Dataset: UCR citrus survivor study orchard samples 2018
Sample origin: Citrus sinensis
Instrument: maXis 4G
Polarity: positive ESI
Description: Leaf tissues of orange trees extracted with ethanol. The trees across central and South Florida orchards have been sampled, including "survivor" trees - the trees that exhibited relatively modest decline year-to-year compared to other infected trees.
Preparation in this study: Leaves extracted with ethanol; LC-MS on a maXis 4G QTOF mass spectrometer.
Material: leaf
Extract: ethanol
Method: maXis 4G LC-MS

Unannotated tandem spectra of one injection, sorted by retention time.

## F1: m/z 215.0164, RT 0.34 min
peak_mz	110.0701	116.0685	117.0722	129.0669	143.0278	144.1015	146.0983	179.0551	213.0553	215.0172
I(rel)	39	38	37	36	57	39	37	37	79	1000

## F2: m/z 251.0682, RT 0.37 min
peak_mz	87.0053	137.0309	170.0435	194.0864	196.0797	205.0749	207.0208	212.0708	235.0936	251.0683
I(rel)	70	67	97	52	54	56	58	61	58	1000

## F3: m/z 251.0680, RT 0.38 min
peak_mz	136.0610	145.0506	158.0725	186.0221	186.0750	195.0775	197.0673	205.0430	229.0886	251.0699
I(rel)	50	27	28	84	30	43	29	26	56	1000

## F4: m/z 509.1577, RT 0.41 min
peak_mz	113.0337	251.0683	252.0697	265.0825	268.1043	269.0779	281.0793	282.0809	289.0891	299.0878
I(rel)	112	440	75	125	72	99	1000	156	158	206

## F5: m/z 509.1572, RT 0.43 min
peak_mz	136.0618	245.1181	251.0683	252.0738	265.0832	269.0793	281.0794	282.0848	289.0895	299.0894
I(rel)	88	75	442	73	149	67	1000	206	147	171

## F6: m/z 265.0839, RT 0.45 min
peak_mz	85.0294	119.0367	120.0806	127.0386	136.0617	145.0483	163.0582	177.0717	229.0829	265.0877
I(rel)	304	51	48	165	1000	254	78	46	63	134

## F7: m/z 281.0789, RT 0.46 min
peak_mz	85.0270	86.0965	99.0431	127.0398	145.0456	152.0558	163.0609	180.0917	258.0867	281.0786
I(rel)	327	114	85	185	266	398	573	89	263	1000

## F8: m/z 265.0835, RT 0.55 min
peak_mz	85.0281	87.0452	91.0374	97.0272	127.0382	136.0316	136.0618	145.0488	163.0607	265.0814
I(rel)	276	47	33	51	111	27	1000	175	113	34

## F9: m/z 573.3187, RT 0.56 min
peak_mz	81.0307	125.0592	229.0856	243.1716	263.0703	327.1593	345.2409	346.2485	349.1416	571.1567
I(rel)	173	154	129	302	107	222	1000	189	453	179

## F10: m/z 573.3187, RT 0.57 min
peak_mz	81.0305	125.0569	183.1007	243.1716	305.0578	327.1610	345.2403	346.2458	349.1383	571.1544
I(rel)	243	271	136	305	252	457	1000	328	655	201

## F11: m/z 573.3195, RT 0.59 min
peak_mz	81.0288	125.0573	243.1739	244.1762	311.0728	327.1587	345.2422	346.2445	349.1433	571.1552
I(rel)	156	150	188	97	120	332	1000	239	359	304

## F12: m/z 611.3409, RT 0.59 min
peak_mz	121.0275	185.0420	203.0517	229.0893	259.0978	289.0414	289.0897	290.0954	346.1060	351.1417
I(rel)	32	35	136	29	34	30	1000	131	25	25
